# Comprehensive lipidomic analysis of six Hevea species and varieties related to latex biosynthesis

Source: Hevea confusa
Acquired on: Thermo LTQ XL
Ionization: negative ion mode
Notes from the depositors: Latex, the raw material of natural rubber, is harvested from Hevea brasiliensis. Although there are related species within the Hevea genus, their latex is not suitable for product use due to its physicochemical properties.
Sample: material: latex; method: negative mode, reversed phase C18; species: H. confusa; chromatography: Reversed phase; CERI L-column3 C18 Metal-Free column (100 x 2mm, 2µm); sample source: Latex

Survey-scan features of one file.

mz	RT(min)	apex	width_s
543.1	6.46	9.1e3	204
233.2	6.47	8.0e3	21
501.1	6.52	8.6e3	44
250.2	6.62	2.3e3	8
1163.1	6.69	2.0e3	11
502.1	6.73	3.5e3	40
544.0	6.74	2.9e3	17
593.2	6.76	2.4e3	24
250.1	6.78	2.6e3	32
387.0	6.78	2.6e3	7
880.5	6.84	2.5e3	13
642.1	6.85	4.9e3	65
642.1	7.20	4.1e3	10
233.2	7.22	7.6e3	77
641.1	7.26	1.2e4	311
517.1	7.29	2.7e3	33
642.1	7.52	4.5e3	222
1146.0	7.55	2.3e3	24
425.1	7.63	2.7e3	11
501.1	7.66	1.4e4	258
544.1	7.70	2.3e3	32
250.1	7.70	2.3e3	7
517.1	7.73	3.3e3	17
643.1	7.77	2.4e3	8
485.2	7.85	3.6e3	14
425.1	7.89	4.2e3	72
250.2	7.95	2.3e3	13
1146.0	8.02	2.6e3	53
503.1	8.05	2.7e3	23
387.0	8.09	2.5e3	10
233.2	8.14	6.6e3	30
485.3	8.31	4.3e3	22
544.1	8.38	2.3e3	18
209.6	8.41	1.3e3	14
250.2	8.48	2.6e3	22
485.3	8.51	6.1e3	27
503.1	8.59	5.6e3	96
227.3	8.63	1.3e3	15
233.2	8.70	7.3e3	101
573.4	8.76	2.5e4	14
325.2	8.81	2.5e3	12
250.2	8.84	1.8e3	10
593.2	8.92	1.5e4	76
485.3	9.08	8.2e3	27
573.4	9.15	2.1e5	16
513.4	9.15	2.7e4	16
641.4	9.15	2.2e4	14
625.4	9.15	1.3e4	14
590.4	9.22	1.6e4	14
572.4	9.22	1.1e4	14
563.4	9.22	9.5e3	16
210.9	9.37	2.3e3	31
485.3	9.45	8.7e3	13
517.1	9.45	3.2e3	94
1262.7	9.55	2.5e3	82
637.1	9.56	1.1e4	115
485.3	9.56	1.1e4	9
1146.0	9.57	2.9e3	111
1122.3	9.64	3.1e3	253
1163.0	9.64	1.8e3	17
485.3	9.81	1.0e4	36
594.2	9.84	6.3e3	170
757.2	9.89	3.5e3	44
517.1	10.00	3.0e3	37
210.9	10.00	2.2e3	22
250.1	10.03	2.5e3	16
485.3	10.25	6.4e3	3
473.3	10.25	3.2e3	9
621.2	10.25	2.2e3	7
1163.1	10.26	1.9e3	15
485.3	10.34	7.1e3	26
1262.7	10.44	2.2e3	32
577.2	10.53	4.1e3	49
233.2	10.57	7.1e3	54
250.1	10.60	2.5e3	33
517.1	10.72	2.5e3	19
214.9	10.72	1.6e3	15
485.3	10.75	6.1e3	7
220.0	10.83	1.3e3	7
425.1	10.91	5.3e3	50
1106.1	10.99	3.2e3	477
577.2	11.10	3.2e3	45
501.1	11.11	1.1e4	44
757.2	11.18	4.6e3	89
250.2	11.20	3.5e3	33
1122.3	11.24	3.1e3	19
233.2	11.27	7.1e3	26
543.1	11.31	6.5e3	43
485.3	11.36	6.6e3	22
642.1	11.40	3.3e3	77
544.1	11.44	2.8e3	16
729.2	11.47	3.5e3	159
485.3	11.48	4.3e3	13
503.1	11.59	2.6e3	17
1146.0	11.61	2.7e3	51
250.1	11.61	2.5e3	53
789.2	11.76	3.2e3	9
541.2	11.84	3.2e3	12
485.3	11.85	6.9e3	16
491.2	11.85	4.8e3	12
515.2	11.85	2.5e3	4
233.2	11.89	7.2e3	32
1122.3	11.93	2.9e3	57
543.1	11.96	6.1e3	32
249.1	12.02	1.6e4	80
501.1	12.02	1.2e4	28
485.3	12.02	4.5e3	16
1146.0	12.02	2.7e3	74
1262.7	12.11	2.6e3	35
517.1	12.14	3.0e3	15
770.5	12.20	4.8e3	9
757.2	12.26	2.6e3	24
729.4	12.35	2.9e4	12
797.4	12.35	4.4e3	12
461.4	12.35	2.9e3	22
1094.9	12.35	2.8e3	11
713.2	12.42	2.1e4	67
501.1	12.47	1.2e4	178
295.0	12.51	2.1e3	11
485.3	12.56	3.9e3	18
1122.3	12.62	2.6e3	26
233.2	12.65	7.4e3	41
642.1	12.65	3.4e3	20
250.2	12.77	2.2e3	32
685.2	12.86	3.4e3	44
1144.9	12.87	3.2e3	12
735.2	12.87	2.5e3	20
250.2	12.89	2.4e3	18
880.4	12.89	2.0e3	10
1129.3	12.96	8.0e3	562
517.1	12.97	2.7e3	20
638.2	12.97	2.2e3	13
543.2	12.99	3.7e3	8
779.4	12.99	2.8e3	6
485.3	13.02	5.1e3	35
425.1	13.09	4.4e3	79
233.2	13.11	7.6e3	67
642.1	13.21	4.1e3	37
250.2	13.21	2.7e3	15
669.5	13.24	9.9e3	17
1122.3	13.27	3.2e3	37
1146.0	13.34	2.5e3	14
503.1	13.34	2.4e3	16
715.2	13.42	3.8e3	37
543.1	13.51	6.2e3	90
461.4	13.54	3.7e3	29
660.4	13.56	7.7e3	12
1106.1	13.60	2.9e3	137
1146.0	13.70	2.8e3	34
517.1	13.72	3.0e3	32
653.5	13.75	3.7e3	16
250.2	13.81	3.8e3	39
790.2	13.81	2.1e3	13
443.2	14.05	8.7e3	10
660.4	14.08	5.6e3	9
715.2	14.10	3.4e3	12
385.3	14.10	1.4e3	18
443.2	14.11	4.3e3	7
661.5	14.15	2.6e3	7
517.1	14.15	2.5e3	10
643.1	14.17	2.1e3	11
545.2	14.34	4.0e3	20
783.5	14.34	2.3e3	12
1262.7	14.34	2.0e3	11
495.2	14.36	2.6e3	12
697.5	14.39	3.7e3	14
662.5	14.44	5.2e4	15
679.5	14.44	1.6e4	15
652.4	14.44	1.2e4	13
233.1	14.44	6.9e3	23
987.6	14.44	3.6e3	15
1146.0	14.44	2.5e3	18
477.2	14.51	3.9e3	146
713.2	14.66	2.5e4	287
249.1	14.66	1.8e4	125
517.1	14.72	2.5e3	44
621.4	14.86	6.1e4	16
611.4	14.86	3.3e4	16
961.6	14.86	2.0e4	15
915.6	14.86	1.2e4	15
951.6	14.86	8.0e3	14
425.1	15.04	5.0e3	58
233.2	15.13	6.4e3	43
790.2	15.20	2.6e3	42
642.1	15.23	3.4e3	98
425.1	15.37	3.8e3	39
714.2	15.43	1.3e4	307
355.3	15.43	8.0e3	11
502.1	15.47	4.9e3	20
387.2	15.47	1.9e3	12
250.1	15.53	3.8e3	44
501.1	15.61	1.3e4	64
789.5	15.61	3.3e3	20
593.2	15.69	1.0e4	175
1146.0	15.69	2.9e3	62
715.2	15.72	3.9e3	152
517.1	15.72	3.4e3	50
233.2	15.73	6.7e3	32
255.4	15.86	1.4e3	11
642.1	15.99	3.1e3	46
693.5	16.05	3.4e3	33
742.5	16.08	3.1e3	13
1270.8	16.08	3.1e3	7
765.5	16.10	2.8e3	18
369.3	16.16	9.5e3	10
485.3	16.16	4.5e3	61
894.6	16.19	5.3e3	20
250.2	16.19	2.3e3	48
501.1	16.26	1.2e4	69
643.1	16.29	1.8e3	14
723.5	16.32	4.7e3	14
758.5	16.38	1.5e4	16
775.5	16.38	6.0e3	16
543.1	16.38	5.5e3	118
643.4	16.38	3.8e3	40
712.5	16.41	9.9e3	16
685.2	16.41	4.5e3	98
1122.3	16.41	3.0e3	40
791.5	16.42	3.3e4	24
748.5	16.42	8.0e3	14
1135.7	16.42	6.4e3	13
859.5	16.42	5.3e3	20
876.5	16.42	3.0e3	13
776.5	16.44	3.8e3	14
826.5	16.44	2.9e3	14
740.5	16.44	2.5e3	16
1119.7	16.53	7.2e3	12
517.1	16.60	3.6e3	22
985.6	16.65	7.7e3	15
833.5	16.70	1.5e4	11
805.2	16.70	4.0e3	77
1146.0	16.70	2.5e3	30
249.1	16.79	1.4e4	41
233.2	16.79	6.9e3	82
790.2	16.79	5.6e3	64
695.5	16.86	4.9e4	21
763.5	16.86	8.2e3	21
425.1	16.86	4.3e3	98
383.4	16.91	2.8e4	14
767.5	17.15	2.0e4	30
585.3	17.15	1.6e4	18
642.1	17.15	3.0e3	92
794.6	17.21	1.7e4	15
789.2	17.21	9.0e3	100
485.3	17.21	3.2e3	24
1254.8	17.28	1.6e4	14
915.6	17.28	1.0e4	12
961.6	17.28	8.8e3	15
1129.3	17.28	7.4e3	123
1191.8	17.28	6.4e3	12
1262.7	17.28	2.6e3	89
249.1	17.45	1.3e4	37
1122.3	17.47	2.6e3	58
1146.0	17.49	2.4e3	59
249.1	17.57	1.2e4	10
336.9	17.57	3.8e3	45
485.3	17.57	2.6e3	25
696.5	17.57	2.3e3	13
987.6	17.60	5.9e3	11
671.5	17.66	1.2e4	23
637.2	17.66	2.3e3	27
786.6	17.77	3.3e4	17
803.6	17.77	1.6e4	15
740.6	17.77	1.5e4	17
776.5	17.77	9.8e3	17
697.5	17.83	2.6e4	19
769.5	17.92	4.9e3	18
861.5	17.95	4.9e3	8
594.1	17.95	1.9e3	22
352.9	17.96	4.9e3	30
805.2	17.96	2.8e3	28
250.2	17.98	3.3e3	13
790.2	18.04	3.5e3	34
1106.1	18.10	3.5e3	240
1122.3	18.10	2.8e3	32
672.5	18.10	2.0e3	11
485.3	18.20	2.9e3	24
697.5	18.22	1.0e4	14
233.2	18.23	6.3e3	39
637.2	18.23	2.3e3	17
307.9	18.27	2.8e3	12
685.2	18.27	1.7e3	9
1129.3	18.32	7.7e3	151
336.9	18.34	3.2e3	12
204.6	18.38	1.4e3	14
1146.0	18.42	2.9e3	35
411.4	18.42	2.6e3	12
795.6	18.45	1.1e4	27
697.5	18.45	7.1e3	32
1173.8	18.48	1.0e4	10
642.1	18.53	3.2e3	81
673.5	18.54	6.2e3	30
1262.7	18.57	2.3e3	31
1175.8	18.72	4.8e4	15
1221.8	18.72	4.6e4	15
1238.8	18.72	2.6e4	15
989.6	18.72	1.3e4	15
1211.8	18.72	1.1e4	15
502.1	18.72	2.3e3	23
250.1	18.86	2.4e3	51
699.5	18.95	4.5e4	26
767.5	18.95	5.9e3	33
352.9	18.96	3.2e3	26
1146.0	19.01	2.5e3	46
814.6	19.11	1.1e4	18
831.6	19.11	5.7e3	15
768.6	19.11	3.6e3	18
797.6	19.19	4.0e3	32
637.1	19.41	3.0e3	36
685.2	19.49	1.9e3	17
211.9	19.49	1.3e3	14
233.2	19.58	6.7e3	48
991.7	19.63	1.2e4	14
250.2	19.63	2.1e3	29
673.5	19.63	1.9e3	17
1262.7	19.70	2.1e3	59
701.5	19.86	4.2e4	30
769.5	19.86	6.4e3	27
485.3	19.86	4.0e3	61
697.5	19.86	3.4e3	63
860.6	19.93	2.9e4	21
850.6	19.93	1.3e4	18
877.6	19.93	1.3e4	15
814.6	19.93	1.1e4	18
928.6	19.93	6.0e3	15
715.2	20.00	2.5e3	25
789.2	20.07	1.5e4	72
485.3	20.07	5.2e3	20
641.1	20.17	6.9e3	223
1122.3	20.17	2.8e3	130
993.7	20.22	5.2e3	11
637.1	20.22	4.9e3	61
543.1	20.22	4.9e3	121
727.5	20.25	5.7e3	28
1001.3	20.28	1.9e3	23
700.5	20.32	3.8e3	59
796.6	20.32	3.8e3	10
1146.0	20.32	2.8e3	100
1163.1	20.35	1.8e3	25
593.2	20.40	9.1e3	81
842.6	20.40	8.9e3	16
832.6	20.40	5.2e3	14
874.7	20.51	1.8e4	19
864.6	20.51	1.1e4	18
891.7	20.51	9.4e3	15
828.7	20.51	8.8e3	15
501.1	20.65	9.8e3	96
250.1	20.73	3.7e3	47
593.2	20.76	1.1e4	93
695.5	20.76	3.8e3	19
233.2	20.83	6.8e3	102
249.1	20.86	1.7e4	188
791.2	20.86	3.1e3	82
485.3	20.89	5.2e3	65
425.1	20.95	3.4e3	125
856.7	21.00	5.0e3	18
688.6	21.07	6.5e3	11
715.6	21.07	4.1e3	15
889.7	21.13	5.0e4	16
878.6	21.13	4.6e4	21
905.7	21.13	4.2e4	21
842.7	21.13	3.3e4	16
956.7	21.13	2.1e4	21
946.6	21.13	6.1e3	21
1024.7	21.13	3.9e3	21
972.7	21.20	3.4e3	21
1262.7	21.20	2.5e3	33
737.6	21.41	6.7e3	13
250.2	21.44	3.3e3	42
870.7	21.56	2.3e4	17
860.6	21.56	1.3e4	17
887.7	21.56	8.8e3	22
824.7	21.56	7.0e3	17
654.6	21.63	1.1e4	17
690.6	21.63	8.0e3	17
717.6	21.63	6.6e3	17
702.6	21.63	6.5e3	12
902.7	21.70	2.4e4	18
919.7	21.70	1.5e4	16
892.7	21.70	1.3e4	18
856.7	21.70	7.4e3	16
970.7	21.70	4.8e3	20
502.1	21.84	3.9e3	49
1002.3	21.84	2.3e3	31
594.2	21.92	6.9e3	287
250.2	21.98	1.7e3	10
233.2	22.07	6.6e3	75
1146.0	22.07	3.0e3	190
485.3	22.08	5.1e3	60
517.1	22.08	3.1e3	187
1129.3	22.11	7.3e3	244
884.7	22.11	4.5e3	10
668.6	22.14	1.1e4	12
731.6	22.14	1.1e4	13
704.6	22.14	1.0e4	16
714.6	22.14	9.3e3	13
1000.7	22.14	3.9e3	13
916.7	22.21	3.0e4	18
716.6	22.21	2.9e4	14
726.6	22.21	2.8e4	14
